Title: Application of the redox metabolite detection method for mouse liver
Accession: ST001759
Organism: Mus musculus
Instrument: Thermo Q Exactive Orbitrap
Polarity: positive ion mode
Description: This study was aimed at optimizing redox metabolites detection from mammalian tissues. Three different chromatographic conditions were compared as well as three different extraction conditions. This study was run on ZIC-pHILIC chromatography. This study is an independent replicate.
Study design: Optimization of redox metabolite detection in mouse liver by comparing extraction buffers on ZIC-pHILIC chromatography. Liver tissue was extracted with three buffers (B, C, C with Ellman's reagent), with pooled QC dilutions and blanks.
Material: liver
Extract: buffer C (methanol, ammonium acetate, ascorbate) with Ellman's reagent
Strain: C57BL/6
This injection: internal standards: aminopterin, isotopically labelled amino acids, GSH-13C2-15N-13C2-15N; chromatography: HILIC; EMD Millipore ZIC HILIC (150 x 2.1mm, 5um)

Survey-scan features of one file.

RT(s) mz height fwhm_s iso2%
8 74.096 7.8e7 14 -
14 74.096 6.4e7 9 -
20 114.091 8.8e5 35 -
22 74.096 5.7e7 6 -
26 130.159 2.5e6 20 -
63 74.096 3.6e7 17 -
67 74.096 3.4e7 15 -
67 130.159 4.0e6 66 -
73 74.096 2.5e7 8 -
88 74.096 2.1e7 5 -
91 74.096 2.0e7 6 -
94 74.096 2.1e7 6 -
97 74.096 2.0e7 9 -
105 385.273 1.2e6 7 -
105 836.542 1.1e6 7 -
105 884.542 6.2e5 6 -
105 808.512 6.2e5 7 -
105 337.273 6.1e5 6 -
105 339.289 5.9e5 7 -
105 838.556 5.5e5 7 -
105 577.518 4.8e5 6 -
105 89.616 4.1e5 15 -
105 575.503 3.9e5 7 -
105 887.562 3.7e5 7 -
106 130.159 1.5e6 57 -
106 904.589 8.9e5 7 18
106 812.543 8.7e5 7 -
106 627.534 8.6e5 7 -
106 930.425 5.6e5 7 -
106 599.503 5.2e5 7 -
106 876.558 4.6e5 7 -
106 885.365 4.3e5 6 -
106 784.511 4.1e5 7 -
108 764.520 5.2e6 13 -
108 740.521 2.0e6 16 30
108 790.536 1.3e6 12 -
108 531.407 8.5e5 9 -
108 738.506 6.1e5 13 -
108 902.393 3.8e5 6 -
109 768.552 1.8e6 18 -
109 716.521 9.2e5 16 22
109 536.165 7.3e5 10 37
109 762.506 6.7e5 13 -
109 610.183 5.1e5 12 40
109 794.604 4.7e5 16 -
111 806.568 9.0e7 15 26
111 780.552 1.4e7 15 -
111 810.599 1.3e7 18 20
111 832.583 9.3e6 15 -
111 834.599 8.5e6 16 19
111 804.552 5.6e6 15 -
111 830.568 4.0e6 13 -
111 89.618 2.9e6 15 -
111 89.617 2.7e6 13 -
111 86.950 2.1e6 4 -
111 89.730 1.4e6 15 -
111 89.728 1.3e6 13 -
111 778.536 1.3e6 13 -
111 792.551 1.2e6 16 -
111 87.063 1.1e6 10 -
111 84.061 5.4e5 6 -
111 828.552 5.0e5 16 -
111 89.842 4.4e5 13 -
111 86.726 3.9e5 13 -
111 759.499 3.8e5 13 -
112 782.567 7.5e7 16 -
112 756.552 1.8e7 15 -
112 84.284 4.3e6 10 -
112 86.952 2.3e6 16 -
112 84.395 1.6e6 16 -
112 754.537 1.3e6 13 -
112 744.553 1.2e6 16 -
112 772.583 1.1e6 16 22
112 854.567 9.6e5 13 -
112 87.175 5.8e5 16 -
112 820.583 5.8e5 16 -
112 794.565 5.4e5 15 -
112 87.399 4.5e5 19 -
112 747.572 4.1e5 16 -
114 758.567 1.3e8 18 -
114 786.598 1.7e7 22 15
114 732.552 8.2e6 18 -
114 84.285 4.5e6 7 -
114 734.567 2.9e6 21 13
114 730.537 2.2e6 15 -
114 84.396 2.0e6 13 -
114 86.950 1.9e6 15 -
114 84.395 1.7e6 6 -
114 87.061 9.2e5 10 -
114 84.509 9.1e5 28 -
114 770.566 8.8e5 16 -
114 796.582 7.0e5 18 26
114 84.061 5.6e5 9 -
114 84.507 4.7e5 18 -
115 393.285 2.8e6 12 5
115 376.259 1.1e6 12 -
115 421.317 1.1e6 13 -
115 84.059 4.6e5 16 -
117 84.283 3.7e6 19 -
117 746.568 9.9e5 19 -
118 449.348 1.9e6 13 -
120 703.573 2.8e6 24 -
120 526.292 7.8e5 13 -
120 361.273 5.7e5 12 -
121 184.073 1.3e6 28 -
121 454.388 9.6e5 13 -
121 621.303 4.3e5 13 -
121 601.334 4.1e5 13 -
123 568.339 4.2e6 16 -
123 502.292 8.5e5 16 -
123 552.402 7.3e5 16 -
123 583.323 5.8e5 15 -
123 570.354 4.3e5 12 -
123 478.292 3.8e5 19 -
124 482.324 2.4e6 18 5
124 480.308 1.5e6 16 -
124 546.355 1.4e6 15 -
124 191.164 8.0e5 18 -
126 524.371 3.5e7 16 5
126 520.339 1.6e7 15 -
126 74.096 1.5e7 18 -
126 522.355 1.3e7 15 -
126 544.339 5.4e6 15 -
126 454.292 4.1e6 15 -
126 426.357 1.9e6 16 -
126 510.355 1.1e6 15 -
126 428.373 1.1e6 16 -
126 464.282 1.0e6 12 -
126 424.342 7.2e5 15 -
126 500.303 6.3e5 12 -
126 482.295 6.0e5 9 -
126 517.330 4.6e5 10 -
127 496.339 8.8e7 16 4
127 542.323 5.6e5 16 -
129 400.341 1.6e6 18 -
129 252.078 7.1e5 15 -
130 518.322 1.0e6 18 -
130 114.091 9.7e5 139 -
130 455.296 8.3e5 15 -
130 398.326 4.2e5 18 -
130 478.328 3.8e5 12 -
132 238.099 4.2e8 13 33
132 494.324 2.2e6 15 -
132 414.131 1.9e6 10 26
132 220.088 1.7e6 10 34
132 531.309 7.2e5 13 -
132 241.093 5.0e5 10 -
132 372.310 3.8e5 12 -
133 235.090 2.6e6 13 -
133 239.097 1.7e6 12 -
133 382.294 4.3e5 7 -
133 514.283 4.0e5 12 -
135 74.097 1.4e7 6 -
135 224.093 6.8e5 7 -
135 189.046 6.3e5 13 -
135 115.054 5.1e5 15 -
135 166.042 5.1e5 16 -
135 597.364 4.7e5 13 -
136 256.091 4.0e6 18 -
136 163.031 7.7e5 15 -
136 165.047 4.7e5 13 -
138 125.015 1.3e7 16 29
138 179.062 7.2e6 15 31
138 533.325 4.8e6 12 -
138 480.278 1.5e6 13 -
138 498.288 1.0e6 13 -
138 462.266 4.5e5 12 -
138 165.010 4.2e5 16 -
138 151.031 3.7e5 18 -
139 224.083 1.8e8 12 32
139 207.057 3.0e7 13 31
139 400.115 2.9e6 9 34
139 222.068 2.4e6 12 37
139 516.299 1.5e6 12 -
139 225.081 7.9e5 12 -
139 226.069 4.2e5 6 -
139 226.071 4.1e5 7 -
139 343.295 3.8e5 13 -
141 254.094 1.3e7 18 -
141 223.052 1.0e6 19 39
141 206.073 8.8e5 13 33
142 253.100 1.9e6 9 -
142 251.094 5.9e5 13 -
142 300.289 4.5e5 21 -
144 74.096 1.4e7 18 -
145 230.138 5.2e5 6 -
145 251.085 4.1e5 12 -
147 416.110 7.7e6 6 30
147 430.126 1.8e6 7 28
147 314.232 9.0e5 6 -
147 619.163 6.0e5 10 -
147 235.099 5.5e5 10 -
147 231.170 5.4e5 7 -
147 461.168 5.2e5 6 -
147 181.079 4.2e5 10 -
148 288.217 1.6e6 7 -
148 326.378 9.7e5 40 -
148 239.148 7.1e5 6 -
148 192.159 6.6e5 6 -
150 416.147 4.0e5 10 -
